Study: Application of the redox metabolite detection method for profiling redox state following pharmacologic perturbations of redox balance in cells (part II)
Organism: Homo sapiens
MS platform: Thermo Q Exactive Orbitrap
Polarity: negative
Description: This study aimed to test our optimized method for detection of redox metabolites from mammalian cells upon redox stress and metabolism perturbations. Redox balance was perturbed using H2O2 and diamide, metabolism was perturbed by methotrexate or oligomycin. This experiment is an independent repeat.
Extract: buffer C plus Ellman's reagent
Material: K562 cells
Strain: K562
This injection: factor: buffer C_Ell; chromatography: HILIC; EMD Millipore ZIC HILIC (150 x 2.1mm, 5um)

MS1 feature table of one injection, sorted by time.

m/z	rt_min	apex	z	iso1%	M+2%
463.013	8.26	2.7e5	1	18	-
135.035	8.26	2.7e5	-	-	-
129.092	8.26	2.2e5	-	-	-
252.055	8.26	1.9e5	-	-	-
112.052	8.26	1.7e5	-	-	-
414.969	8.26	1.7e5	-	-	-
391.001	8.26	1.5e5	-	-	-
418.996	8.26	1.4e5	-	-	-
93.035	8.26	1.3e5	-	-	-
585.025	8.26	1.2e5	-	-	-
475.011	8.26	1.0e5	-	-	-
289.029	8.26	8.1e4	-	-	-
244.999	8.26	6.6e4	-	-	-
381.049	8.26	6.5e4	-	-	-
324.099	8.28	5.1e5	-	-	-
138.968	8.29	9.6e5	-	-	-
74.007	8.29	9.1e5	-	-	-
154.963	8.29	8.2e5	-	-	-
108.004	8.29	7.3e5	-	-	-
316.976	8.29	6.0e5	-	-	-
75.009	8.29	4.2e5	-	-	-
126.968	8.29	3.8e5	-	-	-
316.966	8.29	2.9e5	-	-	-
260.998	8.29	2.8e5	-	-	-
341.055	8.29	2.6e5	-	-	-
672.941	8.29	2.4e5	-	-	-
528.079	8.29	2.0e5	-	-	-
320.983	8.29	1.9e5	-	-	-
163.062	8.29	1.9e5	-	-	-
114.476	8.29	1.9e5	-	-	-
125.007	8.29	1.8e5	-	-	-
197.973	8.29	1.5e5	-	-	-
117.997	8.29	1.5e5	-	-	-
372.949	8.29	1.4e5	-	-	-
447.018	8.29	1.4e5	-	-	-
198.061	8.29	1.4e5	-	-	-
510.022	8.29	1.4e5	-	-	-
177.092	8.29	1.3e5	-	-	-
323.008	8.29	1.2e5	-	-	-
351.003	8.29	1.2e5	-	-	-
123.009	8.29	1.2e5	-	-	-
353.054	8.29	1.1e5	-	-	-
72.999	8.29	1.0e5	-	-	-
317.109	8.29	1.0e5	-	-	-
70.778	8.29	8.0e4	-	-	-
371.067	8.29	7.8e4	-	-	-
308.068	8.29	7.5e4	-	-	-
253.218	8.29	7.4e4	-	-	-
249.150	8.29	6.7e4	-	-	-
481.024	8.31	3.3e5	-	-	-
295.013	8.31	1.0e5	-	-	-
397.009	8.31	8.6e4	-	-	-
123.999	8.33	1.0e6	-	-	-
198.986	8.33	4.9e5	-	-	-
70.557	8.33	4.1e5	-	-	-
226.001	8.33	3.2e5	-	-	-
369.014	8.33	2.5e5	-	-	-
70.556	8.33	2.5e5	-	-	-
79.249	8.33	2.1e5	-	-	-
140.984	8.33	1.8e5	-	-	-
228.951	8.33	1.7e5	-	-	-
334.047	8.33	1.6e5	-	-	-
110.991	8.33	1.1e5	-	-	-
369.050	8.33	1.1e5	-	-	-
70.668	8.33	1.1e5	-	-	-
252.936	8.33	1.0e5	-	-	-
330.041	8.33	8.5e4	-	-	-
356.971	8.33	7.7e4	-	-	-
312.994	8.33	7.6e4	-	-	-
269.961	8.33	7.5e4	-	-	-
357.057	8.33	7.4e4	-	-	-
271.960	8.33	6.4e4	-	-	-
446.992	8.33	6.3e4	-	-	-
98.967	8.36	1.1e6	-	-	-
678.958	8.36	9.6e5	1	24	-
151.994	8.36	3.2e5	-	-	-
547.975	8.36	3.2e5	1	30	-
491.008	8.36	3.0e5	1	10	-
296.982	8.36	1.6e5	-	-	-
317.021	8.36	1.3e5	-	-	-
235.170	8.36	1.3e5	-	-	-
694.927	8.36	1.3e5	1	39	-
72.999	8.36	1.1e5	-	-	-
380.987	8.36	1.1e5	-	-	-
673.945	8.36	1.0e5	-	-	-
241.217	8.36	9.8e4	-	-	-
316.956	8.36	9.4e4	-	-	-
354.948	8.36	9.3e4	-	-	-
317.138	8.36	9.1e4	-	-	-
277.057	8.36	8.0e4	-	-	-
374.938	8.36	7.8e4	-	-	-
397.046	8.36	7.2e4	-	-	-
640.995	8.36	7.2e4	-	-	-
254.933	8.36	7.2e4	-	-	-
548.955	8.36	7.2e4	-	-	-
517.002	8.36	6.3e4	-	-	-
398.915	8.38	2.8e5	-	-	-
396.918	8.38	2.7e5	-	-	-
527.029	8.38	1.4e5	-	-	-
422.004	8.38	8.2e4	-	-	-
288.993	8.38	6.6e4	-	-	-
509.019	8.40	8.0e5	-	-	-
262.996	8.40	3.6e5	-	-	-
381.085	8.40	3.4e5	1	18	-
281.052	8.40	2.1e5	-	-	-
288.957	8.40	1.9e5	-	-	-
363.038	8.40	1.6e5	-	-	-
245.126	8.40	1.1e5	-	-	-
390.915	8.40	9.6e4	-	-	-
300.040	8.40	9.2e4	-	-	-
332.056	8.40	9.1e4	-	-	-
589.022	8.40	8.1e4	-	-	-
614.984	8.40	7.9e4	-	-	-
660.981	8.40	7.7e4	-	-	-
382.035	8.40	7.3e4	-	-	-
524.029	8.40	7.2e4	-	-	-
682.961	8.40	6.1e4	-	-	-
265.993	8.42	6.8e4	-	-	-
134.895	8.44	3.2e5	-	-	-
309.047	8.44	3.2e5	-	-	-
401.058	8.44	2.2e5	-	-	-
271.023	8.44	1.9e5	-	-	-
379.016	8.44	1.5e5	-	-	-
465.028	8.44	1.5e5	-	-	-
290.955	8.44	1.5e5	-	-	-
319.031	8.44	1.4e5	-	-	-
578.950	8.44	1.4e5	1	18	-
320.093	8.44	1.2e5	-	-	-
239.060	8.44	1.1e5	-	-	-
347.026	8.44	1.0e5	-	-	-
391.033	8.44	1.0e5	-	-	-
380.089	8.44	9.0e4	-	-	-
382.063	8.44	8.9e4	-	-	-
226.979	8.44	8.5e4	-	-	-
291.072	8.44	7.3e4	-	-	-
511.013	8.44	7.3e4	-	-	-
549.971	8.44	7.2e4	-	-	-
229.012	8.44	6.9e4	-	-	-
399.043	8.44	6.6e4	-	-	-
283.987	8.44	6.0e4	-	-	-
396.932	8.45	3.1e5	-	-	-
224.941	8.45	1.2e5	-	-	-
357.068	8.45	8.2e4	-	-	-
157.037	8.47	1.0e6	-	-	-
80.917	8.47	6.5e5	-	-	-
78.919	8.47	6.3e5	-	-	-
226.987	8.47	4.9e5	-	-	-
213.982	8.47	3.8e5	-	-	-
381.032	8.47	3.7e5	-	-	-
337.042	8.47	3.1e5	-	-	-
351.075	8.47	3.0e5	-	-	-
132.868	8.47	2.6e5	-	-	-
271.949	8.47	2.6e5	-	-	-
291.036	8.47	2.0e5	-	-	-
426.937	8.47	1.7e5	-	-	-
398.929	8.47	1.7e5	-	-	-
462.005	8.47	1.7e5	-	-	-
226.939	8.47	1.6e5	-	-	-
419.988	8.47	1.1e5	-	-	-
316.068	8.47	1.0e5	-	-	-
284.126	8.47	9.8e4	-	-	-
290.991	8.47	9.5e4	-	-	-
263.041	8.47	8.9e4	-	-	-
294.983	8.47	8.8e4	-	-	-
372.013	8.47	8.6e4	-	-	-
376.935	8.47	7.9e4	-	-	-
562.976	8.47	7.7e4	-	-	-
392.912	8.47	7.2e4	-	-	-
431.106	8.47	7.0e4	-	-	-
161.009	8.51	1.1e6	-	-	-
245.007	8.51	9.1e5	1	11	38
214.997	8.51	6.6e5	-	-	-
144.002	8.51	5.9e5	-	-	-
246.057	8.51	5.2e5	1	3	32
546.958	8.51	3.5e5	1	12	-
162.839	8.51	3.3e5	-	-	-
247.040	8.51	3.0e5	-	-	-
216.993	8.51	2.9e5	-	-	-
103.999	8.51	2.5e5	-	-	-
96.922	8.51	1.8e5	-	-	-
223.997	8.51	1.6e5	-	-	-
593.943	8.51	1.5e5	-	-	-
333.064	8.51	1.5e5	-	-	-
129.039	8.51	1.4e5	-	-	-
222.992	8.51	1.4e5	-	-	-
247.046	8.51	1.3e5	-	-	-
328.169	8.51	1.3e5	-	-	-
369.122	8.51	1.1e5	-	-	-
322.083	8.51	1.1e5	-	-	-
230.067	8.51	9.2e4	-	-	-
500.126	8.51	8.6e4	-	-	-
289.971	8.51	8.6e4	-	-	-
456.888	8.51	7.6e4	-	-	-
368.057	8.51	7.1e4	-	-	-
326.065	8.54	1.1e6	1	10	27
244.023	8.54	1.1e6	1	10	46
94.925	8.54	9.8e5	-	-	-
83.014	8.54	7.8e5	-	-	-
130.015	8.54	6.7e5	-	-	-
229.977	8.54	5.9e5	-	-	-
